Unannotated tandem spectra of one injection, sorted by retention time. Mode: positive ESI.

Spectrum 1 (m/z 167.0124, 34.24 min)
84.9601 100
102.9704 27
125.9861 13
120.9808 6
143.9965 3
102.0221 2

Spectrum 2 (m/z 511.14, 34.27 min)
287.0907 100
299.0542 46
272.0672 34
219.1487 25
120.0808 16
72.0813 15
288.0941 12
247.1435 8
331.0800 7
300.0577 6
273.0718 5
166.0859 3
265.1540 3
255.0645 3
171.1487 3

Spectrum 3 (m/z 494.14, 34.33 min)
332.2780 100
287.0906 49
314.2678 34
299.0541 22
272.0671 22
288.0939 17
296.2575 9
300.0576 7
273.0706 7
333.2816 6
85.0288 4
61.0291 3
270.2419 3
476.3210 3
278.2469 3
331.0800 3
97.0286 3
69.0341 2
315.2709 2

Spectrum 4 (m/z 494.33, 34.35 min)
332.2780 100
314.2678 36
287.0906 22
288.0939 17
333.2817 13
494.3315 13
272.0671 11
299.0542 11
296.2575 10
300.0576 7
273.0705 6
85.0288 4
270.2419 4
315.2714 4
476.3211 4
61.0290 3
97.0286 3
252.2317 3
91.0394 2
278.2473 2

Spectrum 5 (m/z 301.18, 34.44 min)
242.1659 100
269.0438 60
283.1685 43
283.0593 30
301.1787 24
227.1426 21
241.1216 18
241.1580 17
215.1062 14
284.1725 11
218.9100 10
270.0471 9
283.2044 8
236.9395 7
236.9201 7
253.1576 7
284.0628 6
81.0703 6
95.0859 6
195.9583 6
171.0803 6
237.9074 6
265.1576 6
219.8970 6
172.9422 5
199.1112 5
255.1742 5
213.1268 5

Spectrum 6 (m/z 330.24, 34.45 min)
269.1892 100
272.0671 28
287.0906 25
270.1926 19
299.0541 13
91.0546 7
199.1113 6
289.1064 5
313.0696 5
98.9844 4
149.0230 3
227.1426 2

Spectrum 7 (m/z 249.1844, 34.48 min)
161.0957 100
118.0777 18
184.9692 18
150.0672 11
162.0990 10
242.1658 9
84.9601 8
231.1010 8
176.1194 8
160.1243 7
203.1060 6
98.9756 6
125.9861 5
179.9901 5
189.0905 5
163.0275 5
140.0016 5
202.9797 4
133.1010 4
145.0168 4
56.9655 4
166.9587 4
116.9859 4
249.1840 4
79.0547 3
81.0704 3
105.0700 3
196.0748 3

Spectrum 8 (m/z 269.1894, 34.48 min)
269.1892 100
199.1113 39
213.1269 13
157.0645 9
227.1425 8
200.1145 5
171.0800 5
215.1427 3
185.0958 2
241.1581 2
83.0860 2
214.1310 2
145.0645 2
228.1497 1
189.1269 1
228.2316 1
242.1659 1
158.0677 1
187.1114 1

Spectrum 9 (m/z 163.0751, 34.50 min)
100.0245 100
82.0142 67
105.0336 49
163.0749 34
89.0600 23
123.0402 11
57.0706 11
118.0349 7
84.9601 6
145.0644 5
83.0859 4
107.0704 4
119.0540 4
106.0370 3
117.0698 3
73.0289 2
122.0712 2
121.0647 2
107.0856 2
69.0340 2
145.0168 2

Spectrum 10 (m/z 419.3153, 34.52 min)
149.0230 100
71.0861 41
57.0706 20
108.0444 19
85.1016 18
193.0491 7
388.0473 6
150.0264 6
315.0308 4
326.0469 3
269.1892 3
167.0333 3
370.0364 3
104.1070 2

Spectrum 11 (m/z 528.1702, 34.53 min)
287.0903 100
299.0539 54
272.0668 21
331.0796 19
288.0936 12
300.0573 7
332.0826 3
273.0717 3

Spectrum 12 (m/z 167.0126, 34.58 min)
84.9601 100
102.9704 31
125.9861 13
120.9808 7
143.9965 3

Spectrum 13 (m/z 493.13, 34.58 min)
287.0906 100
299.0543 45
272.0672 41
288.0939 10
332.2783 9
331.0801 6
273.0712 5
300.0579 5
255.0644 3
314.2681 3

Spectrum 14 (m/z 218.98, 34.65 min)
154.9414 100
172.9520 81
136.9309 24
191.0587 14
177.9574 9
173.0482 8
147.0326 8
190.9624 7
89.0601 7
195.9679 6
173.1322 6
131.0015 4
201.1638 4
162.0358 4
119.0855 4
177.0067 4
159.1166 4
145.1009 4
148.0200 4
81.0704 3
161.1322 3
56.9655 3
149.0119 3
157.0256 3
95.0859 3
69.0705 3
201.1269 3
57.0706 3

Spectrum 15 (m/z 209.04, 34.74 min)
84.9601 100
125.9861 42
102.9704 28
143.9965 10
209.0439 7
120.9807 6
145.0091 3
126.9894 3
85.9634 2

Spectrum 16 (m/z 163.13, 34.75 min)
100.0247 100
82.0143 65
105.0337 42
89.0601 20
123.0403 12
57.0706 7
118.0350 6
107.0705 4
119.0542 4
145.0646 4
83.0860 3
106.0370 2

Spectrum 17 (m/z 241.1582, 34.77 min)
171.0801 100
241.1581 39
172.0834 11
188.0773 9
201.1594 8
185.0958 7
197.0825 7
199.1114 5
98.9756 4
116.9859 3
141.9583 3
83.0860 2
153.0381 2
179.0719 2
57.0706 2

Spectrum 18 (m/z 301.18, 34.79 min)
283.1686 100
269.0437 66
241.1217 42
215.1062 37
283.0595 30
301.1792 28
171.0801 26
241.1580 25
284.1723 20
270.0471 10
218.9101 10
242.1655 10
227.1060 8
267.1170 8
199.1113 7
265.1578 7
95.0858 7
81.0704 7
242.1255 7
283.2030 6
195.9586 6
255.1740 6
203.1061 6
236.9404 6
237.9080 6
227.1425 6
236.9204 6
219.8969 5

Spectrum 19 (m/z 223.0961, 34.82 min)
149.0231 100
209.0440 16
177.0543 14
150.0264 7
141.9584 3
113.9637 3

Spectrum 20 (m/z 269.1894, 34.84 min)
269.1892 100
199.1113 39
213.1268 13
157.0644 9
227.1424 8
200.1145 6
171.0800 5
215.1428 3
241.1581 3
185.0958 2
83.0859 2
145.0645 2
214.1310 1
189.1269 1
228.1478 1
254.1659 1
187.1113 1

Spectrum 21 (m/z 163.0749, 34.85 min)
100.0246 100
82.0143 66
105.0337 54
163.0750 33
89.0601 23
123.0403 13
57.0706 9
118.0350 7
145.0645 5
83.0860 5
84.9601 4
107.0704 4
119.0542 3
106.0371 3
107.0857 3
85.0289 2
73.0289 2
145.0170 2
69.0341 2

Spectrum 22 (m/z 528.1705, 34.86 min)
287.0906 100
299.0542 55
331.0800 21
272.0672 20
288.0940 13
300.0576 7
332.0830 3
273.0722 3

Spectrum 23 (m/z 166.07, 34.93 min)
84.9601 100
102.9705 28
125.9862 14
120.9808 7
102.0222 4
143.9966 4
84.0118 3

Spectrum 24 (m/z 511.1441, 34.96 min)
287.0906 100
299.0542 47
272.0672 37
288.0940 12
331.0796 7
300.0576 6
273.0712 4
255.0648 3

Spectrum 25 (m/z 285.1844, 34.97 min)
269.1893 100
285.1843 27
257.1894 17
215.1062 10
267.1739 9
199.1113 8
243.1739 7
160.9762 6
62.9999 5
98.9845 5
227.1425 4
124.9998 4
213.1270 4
95.0859 4
187.1114 4
229.1583 3
258.1931 3
229.1220 3
209.1321 3
225.1267 3
222.9684 3
243.1374 3
241.1582 3
109.1013 3
268.1779 2
239.1418 2
157.0643 2
215.1427 2

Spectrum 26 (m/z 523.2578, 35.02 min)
230.0806 100
311.1049 61
136.0755 57
185.1644 38
86.0968 38
247.1080 35
213.1593 30
219.1151 27
360.1929 27
56.0502 20
431.2653 18
233.1315 17
72.0814 16
459.2600 15
261.1260 15
296.1960 12
249.1586 11
346.1748 9
136.0389 9
184.0728 8
235.1437 5
104.1071 5
169.1330 5
332.1969 4
231.0843 4
277.1543 4
155.1172 4
209.0439 4

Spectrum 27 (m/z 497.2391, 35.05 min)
136.0754 100
235.1435 35
299.1381 31
269.1894 24
207.1124 21
72.0813 20
263.1381 18
235.1071 12
270.1927 8
327.1333 8
300.1414 5
143.1175 5
261.1593 5
137.0788 4
236.1472 4
171.1125 4
315.0461 4
289.1536 4
162.0909 3

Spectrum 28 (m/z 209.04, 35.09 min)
84.9601 100
125.9861 45
102.9704 28
143.9965 11
209.0439 9
120.9808 6
145.0091 4
126.9894 3
85.9634 2

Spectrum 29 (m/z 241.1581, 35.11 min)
171.0801 100
241.1581 44
146.0572 16
172.0834 9
199.1114 8
188.1040 8
185.0958 7
124.0243 5
137.0519 5
173.0958 4
119.0189 4
188.0772 4
101.0086 4
142.0347 4
57.0706 4
222.9910 4
197.0826 3
141.9583 3
154.9414 3
197.1093 3
227.1423 3
172.9519 3
83.0860 3
201.1592 3
95.0859 3
81.0704 2
98.9756 2
201.1021 2

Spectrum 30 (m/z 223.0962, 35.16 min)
149.0229 100
209.0438 15
177.0541 13
150.0262 7

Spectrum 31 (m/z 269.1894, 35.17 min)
269.1892 100
199.1113 38
196.0928 26
205.0981 18
213.1269 13
227.1424 9
157.0644 8
98.9756 7
187.0875 6
116.9859 6
171.0800 5
200.1146 5
226.1129 4
228.2315 4
215.1427 3
241.1581 2
185.0956 2
83.0859 2
173.0957 2
257.1893 2
214.1035 2
228.1468 2
214.1307 2
189.1269 1
95.0858 1
217.1077 1
209.0940 1
187.1111 1

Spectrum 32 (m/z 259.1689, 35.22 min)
154.9413 100
172.9518 87
177.9572 32
241.1581 28
136.9308 25
195.9678 24
189.0905 23
191.0586 21
219.0535 20
172.9425 14
259.1687 13
195.9583 11
190.9624 10
199.1113 9
173.0482 7
177.9479 7
242.1614 4
147.0326 4
190.9529 3
95.0858 3
171.0800 2
190.0940 2
213.9686 2
81.0703 2

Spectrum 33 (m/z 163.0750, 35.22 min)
100.0246 100
82.0142 64
105.0336 45
163.0749 27
89.0600 21
123.0402 12
57.0706 8
118.0349 7
145.0644 4
107.0704 4
83.0859 4
119.0541 3
84.9601 3
106.0369 3

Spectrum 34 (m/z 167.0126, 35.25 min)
84.9600 100
102.9704 28
125.9861 13
120.9807 7
143.9964 3

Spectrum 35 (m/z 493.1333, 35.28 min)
287.0906 100
299.0543 48
272.0672 42
209.0440 19
288.0939 15
331.0800 7
300.0571 6
273.0734 5
210.0468 4
332.2773 3
97.0287 3
255.0646 3
69.0341 3
339.0844 3
195.0284 2
85.0288 2

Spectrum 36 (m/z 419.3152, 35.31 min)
149.0231 100
71.0861 33
108.0445 16
85.1016 15
57.0706 14
150.0264 6
101.0710 4
237.1635 3
195.0285 3
93.0702 2
326.0289 2
118.0863 2

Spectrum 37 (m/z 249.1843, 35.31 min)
161.0958 100
196.0930 30
205.0982 24
118.0778 19
98.9757 19
116.9860 17
184.9694 15
162.0992 12
150.0673 10
187.0876 9
160.1244 8
231.1013 7
189.0907 7
176.1194 7
203.1063 5
173.0958 5
84.9602 5
133.1012 5
179.9903 4
202.9799 4
125.9862 4
145.0172 4
134.9964 4
249.1846 4
226.1128 4
79.0548 3
201.0969 3
166.9586 3

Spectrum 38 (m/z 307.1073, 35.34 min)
279.1122 100
185.0706 55
262.0858 34
235.0749 19
107.0493 17
280.1158 16
213.0654 9
234.0911 7
134.0599 7
195.0549 7
263.0889 7
186.0740 7
252.1012 6
202.8951 6
160.0753 6
120.0809 5
132.0806 4
173.0709 4
236.0784 3
261.1019 3
158.9962 3
101.0599 3
220.9055 3
158.0598 3
157.0758 2
277.0966 2
243.0897 2
95.0858 2

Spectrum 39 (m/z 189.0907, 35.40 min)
149.0230 100
147.9307 54
106.9047 52
189.0905 15
103.9558 7
121.9661 6
88.9529 5
125.0959 3
149.0444 3
84.9601 3
143.0852 3
133.1011 3
97.1014 2
161.0958 2
174.0670 2

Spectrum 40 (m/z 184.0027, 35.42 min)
84.9601 100
125.9862 38
102.9705 30
98.9844 18
143.9965 12
113.9637 12
69.0341 11
120.9809 7
119.9604 6
60.9584 6
95.0859 6
105.0337 5
127.0154 5
101.9501 5
137.9707 5
123.1168 5
123.0804 4
121.1012 4
81.0704 4
107.0857 4
119.9877 4
165.0907 4
83.0496 4
93.0702 3
101.9844 3
109.1014 3
117.9798 3
141.9584 3

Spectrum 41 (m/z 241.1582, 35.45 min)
197.0277 100
181.0151 77
137.0229 59
195.0283 51
190.0199 48
171.0799 46
241.1579 44
188.0224 42
199.0271 23
239.0220 18
206.0330 16
167.0172 13
172.0093 12
176.0225 11
144.0069 11
199.1110 10
135.0017 8
179.0171 8
98.9755 7
116.9858 6
56.9655 6
162.0433 6
209.0114 6
163.0040 5
188.0770 5
225.0064 5
189.0907 5
196.0318 5

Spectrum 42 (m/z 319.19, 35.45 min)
195.0285 100
259.1688 73
189.0907 60
249.1117 14
260.1721 11
196.0318 9
190.0940 6
203.1063 3
241.1583 2

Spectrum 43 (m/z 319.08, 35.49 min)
195.0283 100
259.1685 67
189.0905 57
249.1115 12
196.0316 8
260.1719 8
190.0938 4
203.1061 2

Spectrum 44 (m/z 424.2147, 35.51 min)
319.1715 100
269.1892 65
88.0397 51
257.1893 39
287.1996 26
320.1749 17
270.1926 13
241.1582 13
243.1739 10
227.1427 9
195.0284 9
215.1425 8
229.1580 7
205.1220 5
199.1118 5
258.1925 5
302.2185 4
187.1112 4
301.1791 4
189.1269 4
288.2039 4
242.1617 3
301.1613 3
301.2152 3
267.1736 3
424.2210 3
171.0801 3
91.0544 3

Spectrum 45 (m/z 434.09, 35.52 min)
402.0636 100
340.0625 94
329.0467 54
384.0526 53
356.0573 31
331.0257 26
98.9844 24
403.0669 20
341.0654 18
195.0286 18
330.0494 10
385.0560 8
313.0512 8
283.0598 7
149.0230 7
193.0492 6
357.0616 5
313.0150 5
315.0303 5
343.0112 4
209.0442 4
345.0412 4
86.0968 3
110.0714 3
361.0221 3
151.0386 3
81.0703 3
95.0858 3

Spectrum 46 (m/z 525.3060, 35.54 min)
86.0968 100
219.1487 90
120.0807 85
233.1642 84
72.0813 48
247.1435 23
261.1592 19
166.0859 18
185.1644 16
279.1695 12
220.1523 9
265.1541 9
234.1680 9
184.0729 7
69.0705 5
213.1592 5
121.0840 5
195.0283 4
87.1001 3
104.1072 3
248.1468 3
270.0878 2

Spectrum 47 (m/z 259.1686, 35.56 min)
189.0907 100
154.9414 73
172.9520 65
259.1688 47
241.1581 36
177.9574 25
191.0587 20
136.9309 20
195.9680 18
219.0536 17
199.1113 13
190.0939 12
172.9427 12
195.9584 8
190.9625 8
173.0482 7
242.1615 7
203.1061 5
177.9481 5
190.9530 3
195.0282 3
147.0327 3
95.0858 2
213.9785 2

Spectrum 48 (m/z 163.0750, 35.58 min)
100.0245 100
82.0142 67
105.0336 46
163.0749 26
89.0600 20
123.0402 13
118.0349 8
57.0706 8
145.0645 4
83.0859 3
119.0540 3
107.0703 3
84.9601 3
106.0369 2

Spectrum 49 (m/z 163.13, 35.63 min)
100.0246 100
82.0142 67
105.0336 49
89.0601 23
123.0402 11
57.0706 8
118.0349 7
145.0644 5
83.0859 4
107.0704 4
119.0540 3
106.0370 3
107.0857 3
69.0341 2

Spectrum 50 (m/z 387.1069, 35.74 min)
193.0492 100
223.0596 28
195.0648 26
239.0544 20
285.0751 19
151.0387 11
135.0438 9
194.0526 9
221.0440 7
209.0439 6
177.0542 5
195.0285 5
205.0490 4
167.0699 4
149.0593 4
295.0591 4
286.0789 3
309.0751 3
196.0683 3
240.0579 3
203.0334 3
337.0683 3
327.0847 3
345.0445 2
269.1892 2
235.0083 2

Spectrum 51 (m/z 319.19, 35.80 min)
195.0283 100
259.1685 36
189.0905 30
196.0316 9
260.1718 6
249.1114 6
190.0938 3
241.1580 2
231.1372 2

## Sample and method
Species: Aspergillus wentii
MS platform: Q Exactive
Dataset: FAC-MS A terreus
Keywords: FAC-MS
Repository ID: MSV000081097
